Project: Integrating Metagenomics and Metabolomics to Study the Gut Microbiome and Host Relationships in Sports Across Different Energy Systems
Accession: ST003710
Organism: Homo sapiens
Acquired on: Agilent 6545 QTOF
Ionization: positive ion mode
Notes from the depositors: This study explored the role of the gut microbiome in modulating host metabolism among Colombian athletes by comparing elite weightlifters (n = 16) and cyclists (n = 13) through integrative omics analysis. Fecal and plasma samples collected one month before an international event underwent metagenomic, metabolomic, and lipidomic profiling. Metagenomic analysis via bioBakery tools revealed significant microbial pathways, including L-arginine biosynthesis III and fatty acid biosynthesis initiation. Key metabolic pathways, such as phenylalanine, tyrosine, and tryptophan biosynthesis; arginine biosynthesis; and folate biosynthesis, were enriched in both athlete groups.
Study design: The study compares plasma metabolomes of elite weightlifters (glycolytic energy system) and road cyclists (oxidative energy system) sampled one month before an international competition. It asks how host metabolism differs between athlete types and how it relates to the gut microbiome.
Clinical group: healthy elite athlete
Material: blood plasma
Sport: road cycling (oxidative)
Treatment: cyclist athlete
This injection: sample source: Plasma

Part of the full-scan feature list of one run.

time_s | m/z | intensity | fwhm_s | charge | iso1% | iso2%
1046 | 880.328 | 2.0e3 | 8 | - | - | -
1046 | 719.540 | 1.6e3 | 8 | - | - | -
1047 | 842.617 | 2.1e3 | 8 | - | - | -
1047 | 675.528 | 1.5e3 | 5 | - | - | -
1048 | 1059.294 | 4.1e3 | 57 | - | - | -
1048 | 228.269 | 3.1e3 | 132 | - | - | -
1048 | 545.419 | 2.5e3 | 9 | - | - | -
1048 | 862.786 | 2.4e3 | 59 | 1 | 80 | -
1048 | 524.448 | 2.0e3 | 8 | - | - | -
1049 | 628.376 | 5.2e3 | 40 | - | - | -
1049 | 589.445 | 2.2e3 | 9 | - | - | -
1049 | 953.707 | 2.1e3 | 18 | - | - | -
1049 | 802.668 | 1.6e3 | 6 | - | - | -
1050 | 532.441 | 3.3e3 | 15 | - | - | -
1050 | 580.502 | 3.3e3 | 46 | - | - | -
1050 | 283.264 | 2.1e3 | 13 | - | - | -
1050 | 556.442 | 1.5e3 | 10 | - | - | -
1051 | 776.233 | 8.1e3 | 7 | 1 | 80 | 72
1051 | 1055.298 | 6.0e3 | 59 | - | - | -
1051 | 913.236 | 5.0e3 | 44 | 1 | 46 | -
1051 | 139.112 | 4.5e3 | 9 | - | - | -
1051 | 431.353 | 4.2e3 | 6 | - | - | -
1051 | 95.086 | 3.3e3 | 9 | - | - | -
1051 | 149.058 | 3.1e3 | 15 | - | - | -
1051 | 685.438 | 2.6e3 | 5 | - | - | -
1051 | 909.680 | 2.2e3 | 44 | - | - | -
1051 | 682.636 | 2.2e3 | 6 | - | - | -
1051 | 304.333 | 2.0e3 | 26 | - | - | -
1051 | 901.804 | 1.7e3 | 9 | - | - | -
1051 | 447.346 | 1.6e3 | 20 | - | - | -
1052 | 240.233 | 8.9e3 | 4 | - | - | -
1052 | 198.186 | 8.7e3 | 4 | - | - | -
1052 | 282.280 | 8.6e3 | 5 | - | - | -
1052 | 268.264 | 8.5e3 | 4 | - | - | -
1052 | 114.092 | 8.2e3 | 6 | - | - | -
1052 | 184.170 | 8.1e3 | 6 | - | - | -
1052 | 128.107 | 7.4e3 | 5 | - | - | -
1052 | 142.123 | 6.8e3 | 4 | - | - | -
1052 | 97.101 | 6.3e3 | 4 | - | - | -
1052 | 69.070 | 6.3e3 | 7 | - | - | -
1052 | 156.139 | 6.2e3 | 5 | - | - | -
1052 | 135.117 | 5.8e3 | 5 | - | - | -
1052 | 109.102 | 5.7e3 | 8 | - | - | -
1052 | 1000.790 | 5.5e3 | 5 | 1 | 70 | -
1052 | 593.599 | 5.4e3 | 35 | - | - | -
1052 | 121.101 | 4.9e3 | 6 | - | - | -
1052 | 111.081 | 4.8e3 | 3 | - | - | -
1052 | 515.414 | 4.3e3 | 17 | - | - | -
1052 | 57.070 | 4.1e3 | 9 | - | - | -
1052 | 889.807 | 3.7e3 | 62 | - | - | -
1052 | 537.397 | 3.6e3 | 14 | - | - | -
1052 | 149.133 | 3.4e3 | 4 | - | - | -
1052 | 107.086 | 3.2e3 | 8 | - | - | -
1052 | 121.063 | 2.7e3 | 30 | - | - | -
1052 | 71.086 | 2.2e3 | 5 | - | - | -
1052 | 849.775 | 1.9e3 | 6 | - | - | -
1052 | 562.492 | 1.8e3 | 8 | - | - | -
1052 | 679.433 | 1.7e3 | 6 | - | - | -
1053 | 265.253 | 2.8e3 | 7 | - | - | -
1053 | 767.658 | 2.8e3 | 9 | - | - | -
1053 | 656.515 | 2.3e3 | 6 | - | - | -
1053 | 212.238 | 2.3e3 | 24 | - | - | -
1053 | 256.300 | 1.9e3 | 8 | - | - | -
1053 | 458.348 | 1.8e3 | 15 | - | - | -
1053 | 336.326 | 1.8e3 | 5 | - | - | -
1053 | 535.472 | 1.8e3 | 7 | - | - | -
1053 | 569.481 | 1.6e3 | 7 | - | - | -
1054 | 972.466 | 4.3e3 | 31 | - | - | -
1054 | 754.572 | 3.9e3 | 33 | 1 | 50 | -
1054 | 398.343 | 2.9e3 | 8 | - | - | -
1054 | 968.718 | 2.6e3 | 13 | - | - | -
1054 | 765.554 | 2.3e3 | 16 | - | - | -
1054 | 592.466 | 2.0e3 | 5 | - | - | -
1054 | 898.465 | 1.7e3 | 7 | - | - | -
1055 | 864.487 | 3.4e3 | 32 | 1 | 80 | -
1055 | 629.380 | 2.5e3 | 36 | - | - | -
1055 | 594.602 | 2.3e3 | 23 | - | - | -
1055 | 976.493 | 2.1e3 | 6 | - | - | -
1055 | 778.695 | 2.1e3 | 6 | - | - | -
1055 | 752.521 | 1.9e3 | 10 | - | - | -
1055 | 859.602 | 1.7e3 | 9 | - | - | -
1056 | 821.655 | 1.9e3 | 11 | - | - | -
1057 | 799.604 | 4.0e3 | 137 | - | - | -
1057 | 920.456 | 3.8e3 | 50 | - | - | -
1057 | 836.672 | 3.8e3 | 8 | - | - | -
1057 | 824.603 | 2.9e3 | 8 | - | - | -
1057 | 591.431 | 2.8e3 | 12 | - | - | -
1057 | 973.468 | 2.6e3 | 28 | 1 | 93 | -
1058 | 476.329 | 8.0e3 | 6 | - | - | -
1058 | 403.241 | 7.5e3 | 5 | - | - | -
1058 | 756.663 | 2.3e3 | 7 | - | - | -
1058 | 884.668 | 1.8e3 | 5 | - | - | -
1058 | 741.557 | 1.8e3 | 7 | - | - | -
1058 | 932.506 | 1.8e3 | 4 | - | - | -
1059 | 720.553 | 3.1e3 | 52 | - | - | -
1059 | 774.653 | 2.5e3 | 13 | - | - | -
1059 | 748.530 | 2.2e3 | 21 | - | - | -
1059 | 850.608 | 1.8e3 | 16 | - | - | -
1059 | 862.626 | 1.6e3 | 5 | - | - | -
1059 | 777.576 | 1.6e3 | 9 | - | - | -
